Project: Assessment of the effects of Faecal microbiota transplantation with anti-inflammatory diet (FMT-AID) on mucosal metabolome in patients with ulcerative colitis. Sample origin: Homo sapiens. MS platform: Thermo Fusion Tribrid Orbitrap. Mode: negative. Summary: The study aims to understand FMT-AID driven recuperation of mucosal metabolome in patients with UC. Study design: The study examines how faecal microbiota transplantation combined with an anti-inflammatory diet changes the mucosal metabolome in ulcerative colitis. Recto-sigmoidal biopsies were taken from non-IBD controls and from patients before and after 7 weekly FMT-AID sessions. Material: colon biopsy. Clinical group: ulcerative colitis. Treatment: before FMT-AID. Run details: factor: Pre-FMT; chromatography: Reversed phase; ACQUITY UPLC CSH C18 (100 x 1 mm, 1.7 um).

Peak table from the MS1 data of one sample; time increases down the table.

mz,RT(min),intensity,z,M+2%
112.9991,6.35,1.7e4,-,-
176.9603,6.35,1.6e4,-,-
89.0257,6.35,1.3e4,-,-
142.9289,6.35,9.5e3,-,-
330.8994,6.35,7.8e3,-,-
325.9013,6.35,6.7e3,-,-
316.8876,6.35,6.4e3,-,-
166.9750,6.35,5.3e3,-,-
606.0748,6.38,6.3e4,-,-
146.9611,6.38,4.7e4,-,-
565.0481,6.38,2.9e4,-,-
497.2733,6.38,2.1e4,-,-
414.2137,6.38,2.0e4,-,-
263.1039,6.38,2.0e4,-,-
732.2886,6.38,1.8e4,-,-
381.2145,6.38,1.4e4,-,-
196.0615,6.38,1.0e4,-,-
317.0417,6.38,8.6e3,-,-
246.9366,6.38,7.5e3,-,-
187.9418,6.38,7.2e3,-,-
466.0751,6.38,5.5e3,-,-
225.0619,6.41,2.8e4,-,-
450.0803,6.41,1.7e4,-,-
193.9917,6.41,9.8e3,-,-
91.2349,6.41,7.7e3,-,-
90.7730,6.41,7.5e3,-,-
114.0559,6.41,6.8e3,-,-
339.9923,6.41,6.7e3,-,-
435.1340,6.44,2.4e4,-,-
112.9989,6.44,1.9e4,-,-
190.0509,6.44,7.2e3,-,-
601.2957,6.47,2.7e4,-,-
280.0270,6.47,2.0e4,-,-
398.0083,6.47,1.7e4,-,-
224.0201,6.47,9.9e3,-,-
502.1181,6.47,9.4e3,-,-
331.0244,6.47,7.6e3,-,-
347.9795,6.47,7.0e3,-,-
91.0135,6.50,3.2e4,-,-
148.0403,6.50,3.1e4,-,-
318.1460,6.50,1.4e4,-,-
292.0440,6.50,1.2e4,-,-
588.2430,6.50,1.1e4,-,-
459.9790,6.50,9.7e3,-,-
313.9955,6.50,9.4e3,-,-
343.1988,6.50,6.4e3,-,-
174.9605,6.53,8.4e3,-,-
108.0453,6.53,5.9e3,-,-
90.9942,6.56,4.5e4,-,-
276.1455,6.56,1.3e4,-,-
421.0131,6.59,3.6e4,-,-
263.0675,6.59,2.1e4,-,-
180.0666,6.59,2.0e4,-,-
330.2037,6.59,1.4e4,-,-
286.1775,6.59,1.3e4,-,-
316.1879,6.59,1.2e4,-,-
71.0136,6.59,6.6e3,-,-
137.0355,6.59,6.6e3,-,-
758.8695,6.62,5.2e4,2,-
312.1567,6.62,3.2e4,-,-
416.1201,6.62,2.1e4,-,-
195.0430,6.62,1.9e4,-,-
458.0778,6.62,1.6e4,-,-
462.1256,6.62,1.5e4,-,-
325.0074,6.62,9.8e3,-,-
650.7915,6.65,9.0e4,2,-
194.0511,6.65,3.3e4,-,-
206.9727,6.65,3.2e4,-,-
194.0501,6.65,2.5e4,-,-
388.9510,6.65,1.7e4,-,-
661.7825,6.65,1.6e4,-,-
261.1247,6.65,1.1e4,-,-
95.0249,6.65,7.4e3,-,-
338.9685,6.68,6.9e4,1,-
330.0210,6.68,4.7e4,-,-
293.9713,6.68,4.2e4,-,-
263.0368,6.68,3.6e4,-,-
194.0405,6.68,3.2e4,-,-
389.0410,6.68,2.0e4,-,-
300.1931,6.68,1.9e4,-,-
406.9560,6.68,1.6e4,-,-
161.0818,6.68,1.5e4,-,-
199.0588,6.68,1.4e4,-,-
194.0388,6.68,1.3e4,-,-
193.0382,6.68,1.2e4,-,-
233.1031,6.68,1.2e4,-,-
444.2466,6.68,1.1e4,-,-
389.0992,6.68,8.9e3,-,-
231.8714,6.68,6.4e3,-,-
174.9814,6.68,5.3e3,-,-
411.0813,6.71,3.2e4,1,-
818.8907,6.71,2.5e4,2,-
196.9854,6.71,1.7e4,-,-
324.9893,6.71,1.4e4,-,-
107.0375,6.71,1.1e4,-,-
306.0597,6.71,1.0e4,-,-
150.9826,6.71,8.5e3,-,-
472.2415,6.71,8.1e3,-,-
176.0353,6.71,6.0e3,-,-
188.0929,6.74,3.8e4,-,-
146.9232,6.74,3.7e4,-,-
252.0047,6.74,2.8e4,-,-
181.0482,6.74,2.6e4,-,-
194.0752,6.74,2.6e4,-,-
391.9914,6.74,2.4e4,-,-
387.2252,6.74,1.5e4,-,-
222.9473,6.74,6.0e3,-,-
456.2466,6.77,8.7e4,1,-
324.0040,6.77,6.5e4,-,-
149.0243,6.77,3.4e4,-,-
376.1516,6.77,2.4e4,-,-
437.2044,6.77,2.2e4,-,-
276.9685,6.77,1.8e4,-,-
118.0409,6.77,1.1e4,-,-
333.9639,6.77,1.0e4,-,-
254.0017,6.77,9.9e3,-,-
162.9338,6.77,8.4e3,-,-
91.0136,6.80,3.6e4,-,-
194.0176,6.80,2.3e4,-,-
194.0772,6.80,2.3e4,-,-
112.9990,6.80,1.7e4,-,-
428.2882,6.80,1.2e4,-,-
683.4468,6.80,1.2e4,-,-
417.2356,6.80,8.0e3,-,-
474.9436,6.80,6.8e3,-,-
85.0293,6.80,5.8e3,-,-
156.8948,6.80,5.4e3,-,-
194.0416,6.82,2.6e4,-,-
326.2088,6.82,1.9e4,-,-
295.9712,6.82,8.9e3,-,-
345.9859,6.82,7.8e3,-,-
413.2045,6.85,6.7e4,1,-
327.1176,6.85,5.2e4,-,-
241.1195,6.85,4.2e4,-,-
531.2787,6.85,3.8e4,-,-
743.4064,6.85,2.2e4,-,-
229.1195,6.85,1.6e4,-,-
348.0363,6.85,1.3e4,-,-
209.0851,6.85,1.2e4,-,-
652.0819,6.85,7.3e3,-,-
357.2147,6.85,7.1e3,-,-
331.0245,6.85,6.6e3,-,-
100.9258,6.85,5.8e3,-,-
196.0501,6.88,4.1e4,-,-
678.2967,6.88,3.7e4,-,-
194.0407,6.88,3.5e4,-,-
215.0926,6.88,1.6e4,-,-
359.0554,6.88,1.4e4,-,-
607.0784,6.88,1.4e4,-,-
453.2335,6.88,9.2e3,-,-
401.2044,6.88,6.7e3,-,-
73.9704,6.88,5.7e3,-,-
543.2789,6.91,6.4e4,-,-
243.1715,6.91,5.0e4,-,-
90.9940,6.91,3.9e4,-,-
145.9416,6.91,8.2e3,-,-
240.9029,6.91,6.2e3,-,-
194.0514,6.94,2.7e4,-,-
438.5667,6.94,2.2e4,-,-
194.0535,6.94,1.4e4,-,-
701.3635,6.94,1.2e4,-,-
200.0387,6.94,1.0e4,-,-
213.0769,6.94,8.3e3,-,-
299.9193,6.94,7.3e3,-,-
462.0671,6.94,7.1e3,-,-
194.0747,6.97,2.1e4,-,-
300.0152,6.97,1.8e4,-,-
344.1829,6.97,1.7e4,-,-
326.9038,6.97,7.8e3,-,-
91.0990,6.97,5.9e3,-,-
316.1880,7.00,2.9e4,-,-
652.2954,7.00,2.1e4,-,-
154.0145,7.00,1.9e4,-,-
727.2702,7.00,1.8e4,-,-
221.9866,7.00,1.0e4,-,-
510.2574,7.00,1.0e4,-,-
458.2624,7.00,7.2e3,-,-
394.1622,7.03,9.0e4,-,-
91.0127,7.03,4.3e4,-,-
91.0019,7.03,3.7e4,-,-
500.2730,7.03,1.2e4,-,-
316.5319,7.03,1.2e4,-,-
132.8677,7.03,7.7e3,-,-
334.0207,7.03,7.4e3,-,-
194.0201,7.03,7.2e3,-,-
630.2634,7.06,3.0e4,-,-
363.1200,7.06,2.9e4,-,-
784.4946,7.06,2.3e4,-,-
256.0763,7.06,2.1e4,-,-
237.0617,7.06,7.2e3,-,-
368.8898,7.06,6.1e3,-,-
615.3475,7.09,7.1e4,-,-
241.1195,7.09,6.4e4,-,-
90.9941,7.09,3.9e4,-,-
241.0654,7.09,3.4e4,-,-
151.0400,7.09,3.4e4,-,-
358.1986,7.09,3.1e4,-,-
190.0510,7.09,2.8e4,-,-
547.2889,7.09,1.9e4,-,-
236.9297,7.09,1.4e4,-,-
